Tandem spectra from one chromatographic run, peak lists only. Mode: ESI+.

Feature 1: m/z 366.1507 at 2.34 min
**MEDIUM, 15-50%** 206.825
**TALL, 50-100%** 99.976	150.975	178.986	180.930	212.113	294.335	299.194	323.237	346.196	364.238

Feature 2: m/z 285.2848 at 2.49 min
**SHORT, 0-15%** 258.251
**MEDIUM, 15-50%** 198.044	209.196	242.977	249.159	265.261	275.256	283.153	283.188	283.275
**TALL, 50-100%** 117.088	188.018	225.110	231.885	237.020	247.203	255.139	256.163	257.246

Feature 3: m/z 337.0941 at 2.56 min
**TALL, 50-100%** 99.992	201.049	225.101	226.112	271.121	277.208	279.147	295.994	297.152	321.308	328.238	333.167	335.136

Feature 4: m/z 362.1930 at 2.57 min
**MEDIUM, 15-50%** 105.032	122.166	123.081	199.067	233.017	239.056	244.095	276.215	281.145	284.892	306.972	315.088	317.037	323.989	326.189	342.171	342.227	343.146	360.215	360.325
**TALL, 50-100%** 163.080	181.046	257.238	278.210	360.185

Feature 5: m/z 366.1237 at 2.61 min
**MEDIUM, 15-50%** 293.199	297.935	307.258	323.201	349.239
**TALL, 50-100%** 157.907	159.914	164.015	208.017	233.072	237.115	294.072	300.935	307.681	315.197	333.094	364.131

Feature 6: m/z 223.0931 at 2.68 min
**SHORT, 0-15%** 97.943	116.943	139.963	141.957	161.097	179.146	182.986	200.843	201.015	205.090	205.122	207.096	208.074	211.062	221.185
**MEDIUM, 15-50%** 149.095	170.060	213.074
**TALL, 50-100%** 223.094

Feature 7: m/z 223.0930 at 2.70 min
**SHORT, 0-15%** 97.100	99.043	109.093	110.070	139.961	149.098	171.116	193.153	203.061	221.075
**MEDIUM, 15-50%** 109.953	141.966	146.034	205.086
**TALL, 50-100%** 223.093

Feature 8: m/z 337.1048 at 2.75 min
**SHORT, 0-15%** 300.296	300.793	300.948
**MEDIUM, 15-50%** 212.078	217.031	223.091	239.114	248.110	262.206	266.081	286.938	288.052	302.736	313.204	318.247	328.778	333.963	335.124
**TALL, 50-100%** 337.108

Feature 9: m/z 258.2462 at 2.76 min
**MEDIUM, 15-50%** 161.127	222.184	239.096
**TALL, 50-100%** 103.074	159.148	177.092	183.102	194.130	205.921	206.999	223.134	233.011	239.133	239.167	256.026	256.116	258.246

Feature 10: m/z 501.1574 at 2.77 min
**SHORT, 0-15%** 110.072	116.045	123.045	137.056	171.032	181.050	192.042	209.077	217.037	231.016	239.136	245.141	248.763	261.134	268.056	282.137	287.036	303.120	312.067	313.123	339.108	341.126	344.923	366.174	371.103	387.068	387.248	389.720	393.209	394.283	455.674	463.011	470.670	499.162	499.208
**TALL, 50-100%** 501.159

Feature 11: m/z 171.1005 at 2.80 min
**MEDIUM, 15-50%** 80.083	95.080	97.107	125.092	127.043	128.948	141.056	169.055
**TALL, 50-100%** 171.098

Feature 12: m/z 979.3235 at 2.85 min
**MEDIUM, 15-50%** 198.989	201.015	239.019	246.924	248.258	295.053	303.124	314.996	341.119	348.017	412.026	425.080	483.192	502.156	502.210	504.416	507.218	517.218	520.142	541.126	593.166	600.123	643.180	659.204	670.525	677.076	679.191	717.947	790.705	802.778	815.085	819.204	846.649	885.338	961.035
**TALL, 50-100%** 501.159

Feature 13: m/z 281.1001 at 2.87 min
**MEDIUM, 15-50%** 129.067	183.065	193.051	226.255	243.810	251.142	255.037	261.019	279.160
**TALL, 50-100%** 119.047	121.029	123.054	128.986	133.064	175.070	186.090	201.007	207.071	208.074	209.081	214.056	224.010	235.097	244.260	250.087	251.092	259.179	263.090	264.128	265.160	279.090	279.116

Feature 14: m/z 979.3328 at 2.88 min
**SHORT, 0-15%** 91.079	185.071	409.179	463.354	496.110	498.222	499.756	501.083	501.234	503.224	507.156	515.152	517.119	617.067	622.736	631.128	666.979	703.129	709.042	712.050	837.852	857.082	864.650	873.740	876.248	880.601	951.177
**MEDIUM, 15-50%** 400.242	496.558	502.157	503.170	781.187	783.826	807.217	979.344
**TALL, 50-100%** 501.153

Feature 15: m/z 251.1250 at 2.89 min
**SHORT, 0-15%** 79.935	107.087	109.099	117.060	164.100	167.068	170.177	177.122	178.111	180.050	188.111	189.089	191.117	196.057	201.015	208.942	215.963	223.099	223.849	225.051	229.992	230.756	231.044	231.092	232.996	234.128	235.002	247.052	249.069	249.113	249.143
**MEDIUM, 15-50%** 238.076
**TALL, 50-100%** 251.126

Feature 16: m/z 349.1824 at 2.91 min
**SHORT, 0-15%** 82.987	84.975	92.925	107.055	115.958	132.995	151.095	153.048	153.993	155.089	205.062	211.073	212.026	213.027	213.059	225.239	233.093	253.086	265.174	267.060	269.117	275.113	289.101	291.141	299.153	303.128	306.764	311.126	318.049	320.014	321.048	327.171	331.118	334.950
**MEDIUM, 15-50%** 185.081
**TALL, 50-100%** 349.183

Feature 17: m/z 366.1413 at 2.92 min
**SHORT, 0-15%** 288.806	311.094	347.383
**MEDIUM, 15-50%** 141.110	154.933	184.003	213.039	225.857	241.865	243.114	259.006	284.167	293.148	294.022	305.148	306.173	313.208	316.113	333.135	347.171	363.153	364.151
**TALL, 50-100%** 366.138

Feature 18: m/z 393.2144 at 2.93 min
**SHORT, 0-15%** 252.131	327.254	389.945
**MEDIUM, 15-50%** 127.040	182.806	196.071	196.121	217.082	237.112	244.799	255.043	266.059	267.047	269.041	279.160	281.124	297.180	303.138	309.146	325.148	346.056	350.137	370.200	377.175	383.237	391.164	391.219	391.247
**TALL, 50-100%** 149.025	264.134	382.724	391.113	393.210

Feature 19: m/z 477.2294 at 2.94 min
**MEDIUM, 15-50%** 181.059	287.057	290.938	295.782	391.684
**TALL, 50-100%** 151.034	183.003	218.100	223.117	238.088	247.090	251.095	263.097	268.105	279.144	281.132	283.152	294.975	295.053	311.116	322.029	340.018	355.194	376.113	388.119	395.047	400.103	407.193	456.261	475.137

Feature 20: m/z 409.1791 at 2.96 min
**SHORT, 0-15%** 281.186	406.803
**MEDIUM, 15-50%** 111.047	123.037	136.065	174.880	197.042	207.071	266.088	278.107	279.074	295.686	323.381	327.081	340.186	342.249	346.159	366.959	375.237	407.195	407.249	407.369
**TALL, 50-100%** 409.180

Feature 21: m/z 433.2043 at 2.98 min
**SHORT, 0-15%** 161.912	173.037	203.804	217.052	242.298	261.112	273.908	289.006	295.084	297.928	298.107	302.006	339.075	343.244	344.004	368.169	371.234	378.045	393.809	396.924	402.243	408.378	409.211	413.016	414.239	414.729	429.726	430.217	431.126	431.233	431.378
**TALL, 50-100%** 433.206

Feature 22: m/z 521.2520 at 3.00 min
**MEDIUM, 15-50%** 150.967	188.064	208.816	211.094	225.038	242.100	252.127	277.138	280.122	283.148	293.141	295.049	297.125	301.166	307.042	325.083	325.130	336.657	337.099	339.145	365.116	399.096	405.668	409.098	432.197	475.692	480.501	498.489	501.475	502.425	505.087	510.501	519.026	519.146	519.188
**TALL, 50-100%** 521.253

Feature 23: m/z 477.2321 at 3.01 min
**SHORT, 0-15%** 161.090	235.079	241.015	265.170	283.135	335.719	341.999	365.124	392.184	414.997	460.279	475.111
**MEDIUM, 15-50%** 147.046	195.078	223.081	241.064	249.081	252.131	265.141	283.098	294.144	307.109	393.209	420.191	429.021	450.210	459.275
**TALL, 50-100%** 477.233

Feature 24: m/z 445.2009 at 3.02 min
**SHORT, 0-15%** 196.091	266.147	287.043	337.004	411.243
**MEDIUM, 15-50%** 111.043	120.103	128.059	145.048	147.090	158.073	171.124	171.984	185.835	193.089	198.809	211.138	217.117	242.137	247.133	252.086	277.145	283.154	299.146	304.231	327.089	371.085	373.131	383.085	411.170	424.162	429.223	435.264	437.218	443.076
**TALL, 50-100%** 265.144

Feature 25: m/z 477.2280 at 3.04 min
**SHORT, 0-15%** 116.931	158.907	186.109	233.042	259.070	261.115	267.118	297.149	308.058	320.114	324.129	343.104	365.143	385.094	385.125	387.065	407.265	418.768	432.002	435.102	445.207	475.150	475.193
**MEDIUM, 15-50%** 123.048	266.104	296.138
**TALL, 50-100%** 477.231

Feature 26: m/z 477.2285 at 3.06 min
**SHORT, 0-15%** 149.056	181.053	237.091	251.114	271.006	283.118	301.073	314.138	357.211	365.040	365.127	459.263	461.278	474.252	475.184	475.271
**TALL, 50-100%** 477.230

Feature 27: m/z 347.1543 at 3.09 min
**MEDIUM, 15-50%** 95.047	98.978	123.043	132.081	139.039	149.866	168.060	183.102	184.076	189.067	190.073	196.085	204.091	209.094	212.015	216.106	228.097	231.086	233.111	253.078	255.107	265.112	269.119	273.094	275.137	278.170	291.066	291.093	293.114	311.110	345.252	347.151
**TALL, 50-100%** 129.104	149.093	331.191	345.123

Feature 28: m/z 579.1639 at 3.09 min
**MEDIUM, 15-50%** 117.030	158.982	175.122	181.050	187.145	205.048	265.138	267.154	283.153	292.082	307.105	307.129	321.131	323.136	324.154	337.102	337.150	338.115	338.166	365.125	365.162	389.135	417.136	464.249	486.145	499.729	512.265	526.215	557.179	559.163	561.302	577.162	577.205
**TALL, 50-100%** 281.130	475.085	579.163

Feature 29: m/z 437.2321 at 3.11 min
**SHORT, 0-15%** 87.931	145.050	167.070	171.030	179.042	212.154	265.141	272.299	280.268	282.693	284.902	285.030	299.201	301.094	303.149	312.095	359.441	360.272	361.069	415.195	435.189
**MEDIUM, 15-50%** 164.916	287.181	288.096	303.093	349.147	393.217	412.172	429.218	433.924	434.201
**TALL, 50-100%** 437.233

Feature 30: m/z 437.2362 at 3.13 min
**SHORT, 0-15%** 88.110	107.048	131.092	154.099	169.840	181.053	188.078	218.059	223.197	233.084	239.099	246.027	255.161	267.117	277.994	299.855	299.938	299.993	303.096	309.173	313.155	315.077	321.715	333.113	340.080	341.792	352.188	356.109	371.184	393.095	416.908	419.342	434.197
**TALL, 50-100%** 437.235

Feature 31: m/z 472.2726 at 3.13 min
**SHORT, 0-15%** 227.118	270.257
**MEDIUM, 15-50%** 149.102	257.136	259.102	261.115	264.056	281.145	283.138	299.083	313.084	313.144	317.066	318.957	326.099	346.141	367.199	373.215	399.223	411.250	420.660	435.218	437.242	456.243	457.269	459.273	470.234
**TALL, 50-100%** 229.144	385.988	455.244

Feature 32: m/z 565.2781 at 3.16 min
**SHORT, 0-15%** 109.068	173.142	251.130	253.143	265.157	267.165	271.102	281.135	297.149	305.096	305.134	321.140	323.145	325.094	325.173	333.189	334.123	344.879	347.152	407.060	409.195	483.166	509.426	513.978	562.302	563.179
**MEDIUM, 15-50%** 137.063	270.136	289.141	298.131	365.127	379.149	393.067	561.977	563.138
**TALL, 50-100%** 565.283

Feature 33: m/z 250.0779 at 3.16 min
**MEDIUM, 15-50%** 217.143	224.782	231.050	232.070
**TALL, 50-100%** 113.969	123.114	129.074	143.079	149.061	152.942	159.078	171.074	175.080	179.037	185.125	188.078	197.084	203.072	211.074	213.132	231.129	235.133	241.113	242.088

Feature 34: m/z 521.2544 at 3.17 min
**SHORT, 0-15%** 101.058	105.070	161.070	173.098	174.068	180.941	203.072	219.104	232.088	277.109	278.778	279.153	307.154	323.735	335.110	343.096	345.142	349.102	351.210	359.098	381.151	391.849	428.126	452.299	480.501	498.507	499.111	500.232	501.199	501.275	503.285	504.314	512.761	519.090
**MEDIUM, 15-50%** 261.134
**TALL, 50-100%** 521.256

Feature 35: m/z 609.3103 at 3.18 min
**SHORT, 0-15%** 155.032	181.024	182.051	201.117	216.859	219.113	232.956	323.144	337.106	351.180	367.180	383.178	415.074	523.275	543.003	606.169	606.606
**MEDIUM, 15-50%** 175.091	205.071	265.105	265.131	278.173	326.995	348.065	365.139	366.148	367.207	380.181	395.130	435.152	436.677	598.194	600.333	600.698	606.238
**TALL, 50-100%** 609.310

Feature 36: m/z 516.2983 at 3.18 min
**MEDIUM, 15-50%** 110.070	119.991	133.103	134.090	150.941	195.122	215.060	237.085	253.156	258.081	261.134	281.130	292.164	301.059	305.162	313.158	322.004	323.173	351.180	383.175	387.065	429.161	433.891	447.208	456.452	471.141	474.248	498.987	499.142	500.264	513.207	514.263	514.524
**TALL, 50-100%** 177.117	499.273	516.300

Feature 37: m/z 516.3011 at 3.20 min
**MEDIUM, 15-50%** 145.861	155.077	173.079	177.117	180.072	181.047	185.784	199.064	209.060	237.085	271.108	280.142	298.131	298.155	317.091	324.161	327.099	331.171	344.126	346.889	349.188	357.128	413.773	455.238	456.269	457.171	463.152	498.275	499.852	500.279	504.676	513.193	513.264	514.217	516.304
**TALL, 50-100%** 499.274

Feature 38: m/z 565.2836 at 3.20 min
**SHORT, 0-15%** 129.104	132.961	151.036	157.006	160.179	163.036	166.033	207.059	223.090	231.095	252.111	255.059	255.118	279.133	321.130	329.151	337.099	366.140	404.162	430.039	432.155	441.661	475.714	475.896	493.431	496.371	508.156	522.260	548.326	556.325	563.229	563.308	563.554
**MEDIUM, 15-50%** 323.148	563.155
**TALL, 50-100%** 565.283

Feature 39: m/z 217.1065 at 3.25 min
**SHORT, 0-15%** 87.990	115.051	128.950	131.085	171.001	171.019	191.109	213.033	215.200
**MEDIUM, 15-50%** 110.932	111.045	125.089	127.081	143.110	157.061	163.114	173.084	174.089	185.079	189.097	190.122	196.088	199.094	213.053	215.095
**TALL, 50-100%** 217.106

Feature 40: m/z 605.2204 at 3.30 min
**MEDIUM, 15-50%** 133.089	177.106	199.061	239.164	254.027	258.958	313.091	315.141	335.121	362.083	362.148	363.133	365.131	365.166	366.129	378.103	389.119	406.172	411.093	425.067	431.154	460.252	501.185	501.403	519.012	556.648	572.604	574.807	591.328	592.031	602.253	603.296	603.672
**TALL, 50-100%** 587.324	603.204	605.226

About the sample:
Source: Homo sapiens
Acquired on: maXis
Study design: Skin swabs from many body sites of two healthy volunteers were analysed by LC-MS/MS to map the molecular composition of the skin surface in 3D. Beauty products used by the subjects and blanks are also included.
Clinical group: healthy
Extract: ethanol-water (1:1)
Material: skin swab
Method: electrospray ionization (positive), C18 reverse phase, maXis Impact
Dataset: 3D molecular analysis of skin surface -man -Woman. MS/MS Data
